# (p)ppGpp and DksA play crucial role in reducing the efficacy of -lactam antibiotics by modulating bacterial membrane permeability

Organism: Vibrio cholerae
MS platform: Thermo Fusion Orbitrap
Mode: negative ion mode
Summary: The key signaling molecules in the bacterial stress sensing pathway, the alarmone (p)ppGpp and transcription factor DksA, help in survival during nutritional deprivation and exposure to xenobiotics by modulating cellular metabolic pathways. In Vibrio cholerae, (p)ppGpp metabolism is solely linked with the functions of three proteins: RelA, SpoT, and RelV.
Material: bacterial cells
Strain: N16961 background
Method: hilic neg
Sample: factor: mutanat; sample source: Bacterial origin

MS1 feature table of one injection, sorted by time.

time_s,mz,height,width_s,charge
296,439.9785,2.8e4,39,-
296,472.0280,2.2e4,16,-
296,283.3498,1.2e4,25,-
296,280.8277,1.1e4,30,-
296,848.2683,1.1e4,18,-
296,414.0882,7.2e3,21,-
296,605.1304,7.0e3,9,-
296,661.1084,6.7e3,28,-
296,149.0450,6.6e3,50,-
296,342.1056,6.1e3,30,-
296,527.9268,5.8e3,16,-
296,583.9166,5.6e3,11,-
296,360.0124,4.9e3,25,-
296,431.1357,4.8e3,9,-
297,187.0724,5.3e4,7,-
297,303.0503,4.1e4,14,-
297,749.0184,3.2e4,32,-
297,281.0365,3.0e4,7,-
297,751.0154,2.9e4,34,1
297,274.0934,2.5e4,7,-
297,243.0624,1.9e4,14,-
297,319.0584,1.7e4,37,-
297,824.9488,1.2e4,36,-
297,376.0199,1.0e4,28,-
297,412.0911,9.3e3,46,-
297,958.1777,7.9e3,28,-
297,378.0169,6.6e3,14,-
297,455.9915,6.3e3,32,-
297,270.0847,6.2e3,25,-
297,486.0235,5.8e3,14,-
297,232.1052,5.7e3,23,-
297,341.0465,5.3e3,27,-
297,717.0364,4.9e3,25,-
299,467.9235,5.1e4,44,1
299,465.9263,4.6e4,43,-
299,218.0671,4.0e4,14,-
299,505.8794,3.3e4,44,-
299,503.8824,2.8e4,43,-
299,395.9881,1.6e4,43,-
299,507.8768,1.5e4,44,-
299,453.9942,1.4e4,39,-
299,282.1448,1.1e4,16,-
299,898.8813,1.1e4,34,-
299,786.9743,9.7e3,32,-
299,543.8534,9.0e3,48,-
299,826.9462,8.8e3,34,-
299,822.9506,8.0e3,32,-
299,900.8784,7.9e3,34,-
299,282.0292,6.8e3,14,-
299,350.0511,5.1e3,18,-
299,222.0620,4.7e3,11,-
301,579.8121,1.5e4,46,-
301,615.7889,1.1e4,28,-
301,487.9084,1.0e4,44,-
301,613.7915,5.1e3,14,-
303,169.8771,6.7e3,85,-
303,675.7441,5.9e3,12,-
304,284.0816,1.7e4,11,-
304,201.1244,1.6e4,7,-
304,208.9346,9.7e3,9,-
304,299.0111,8.8e3,16,-
304,276.9886,6.4e3,20,-
304,187.1088,5.8e3,18,-
304,342.9999,4.9e3,25,-
304,164.0352,4.6e3,21,-
306,336.0939,5.9e4,30,1
306,375.2754,1.9e4,69,-
306,403.3067,9.5e3,68,-
306,390.6553,8.9e3,27,-
306,224.1657,7.0e3,110,-
306,365.2465,6.2e3,44,-
308,188.9362,4.4e4,28,-
308,172.9622,2.3e4,16,-
308,149.0469,1.9e4,14,-
308,190.9332,1.5e4,27,-
308,262.8689,1.5e4,13,-
308,369.1339,8.8e3,16,-
308,264.8661,8.8e3,16,-
308,234.1582,8.5e3,153,-
308,138.9705,7.0e3,12,-
308,188.9717,7.0e3,32,-
308,174.9593,6.8e3,14,-
308,178.9429,6.4e3,30,-
308,179.8418,6.1e3,20,-
308,374.7574,5.5e3,7,-
308,316.7282,4.6e3,21,-
310,231.0147,3.0e4,28,-
310,277.8425,1.8e4,16,-
310,150.9802,1.4e4,28,-
310,96.9219,8.7e3,21,-
310,213.1861,8.6e3,37,-
310,690.3807,8.2e3,21,-
310,300.8248,7.8e3,11,-
310,186.8286,7.6e3,32,-
310,376.7549,5.5e3,9,-
310,268.9708,5.5e3,21,-
310,226.8922,5.4e3,14,-
310,279.8395,5.3e3,11,-
310,183.1026,5.0e3,48,-
312,96.9696,5.3e4,21,-
312,220.9711,2.8e4,27,-
312,135.9208,2.3e4,23,-
312,318.7202,2.2e4,23,-
312,275.8453,1.8e4,18,-
312,212.9808,1.3e4,28,-
312,558.4894,9.1e3,18,-
312,540.5183,8.9e3,23,-
312,538.5215,8.2e3,18,-
312,688.3838,7.9e3,19,-
312,121.9439,7.9e3,21,-
312,146.9658,6.9e3,16,-
312,312.7338,6.9e3,20,-
312,221.8525,6.2e3,20,-
312,108.0215,6.2e3,62,-
312,293.1146,6.1e3,20,-
312,156.8657,5.7e3,19,-
312,302.8220,5.6e3,9,-
312,219.8454,5.5e3,14,-
312,298.7569,5.5e3,20,-
312,388.6640,5.3e3,21,-
312,121.0390,5.1e3,30,-
312,459.2027,5.0e3,29,-
312,213.8798,5.0e3,14,-
312,686.3875,4.8e3,16,-
313,94.9249,5.2e4,23,-
313,255.8222,4.9e4,23,-
313,257.8193,4.6e4,20,-
313,330.6998,2.8e4,27,-
313,147.0296,2.6e4,5,-
313,112.8959,2.4e4,34,-
313,203.0561,2.0e4,13,-
313,482.5594,1.8e4,21,-
313,259.8163,1.6e4,21,-
313,158.8466,1.6e4,32,-
313,206.0024,1.5e4,19,-
313,410.6242,1.2e4,23,-
313,222.9681,1.1e4,21,-
313,470.3350,1.0e4,7,-
313,157.8625,8.8e3,18,-
313,614.4507,8.2e3,16,-
313,704.3574,7.8e3,16,-
313,263.8896,7.3e3,30,-
313,486.5542,7.0e3,18,-
313,244.7876,7.0e3,32,-
313,632.4223,6.9e3,20,-
313,137.9178,6.8e3,20,-
313,706.3547,6.8e3,18,-
313,216.0313,6.4e3,7,-
313,988.1089,6.1e3,13,-
313,630.4248,6.1e3,18,-
313,478.5649,5.7e3,20,-
313,302.7462,5.1e3,19,-
313,612.4540,5.0e3,14,-
313,112.9991,4.6e3,27,-
315,221.9764,3.9e4,18,-
315,227.1402,3.8e4,7,-
315,181.0717,3.8e4,7,-
315,247.0405,3.5e4,16,-
315,258.1461,2.8e4,11,-
315,209.0667,2.2e4,14,-
315,719.4876,1.9e4,52,1
315,205.0830,1.7e4,21,-
315,119.9468,1.5e4,23,-
315,227.0329,1.4e4,30,-
315,223.9736,1.3e4,16,-
315,745.5031,1.3e4,29,-
315,143.9155,9.2e3,18,-
315,314.7310,9.0e3,25,-
315,290.8406,7.9e3,39,-
315,717.4717,7.5e3,53,-
315,300.8694,7.4e3,23,-
315,375.0703,6.8e3,14,-
315,238.8011,6.1e3,23,-
315,177.8447,5.9e3,21,-
315,218.9598,5.9e3,35,-
315,272.0626,5.6e3,13,-
315,207.9994,5.5e3,9,-
315,708.3521,5.4e3,13,-
315,338.6889,5.3e3,14,-
317,328.1074,3.9e4,11,-
317,246.0209,2.6e4,18,-
317,232.0052,1.8e4,18,-
317,246.0469,1.0e4,16,-
317,230.0469,7.7e3,14,-
317,219.8554,7.5e3,20,-
317,92.0252,7.5e3,83,-
317,166.8331,7.4e3,25,-
317,240.7983,7.2e3,14,-
317,158.1266,7.0e3,151,-
317,253.0930,5.9e3,16,-
317,292.8378,5.8e3,34,-
317,191.0561,5.7e3,14,-
317,197.0083,5.3e3,53,-
317,233.0102,5.2e3,14,-
317,354.7444,5.0e3,21,-
317,202.9604,4.9e3,13,-
319,258.7643,5.6e4,30,-
319,332.6970,5.6e4,27,-
319,146.0458,4.6e4,7,-
319,334.6942,4.2e4,27,-
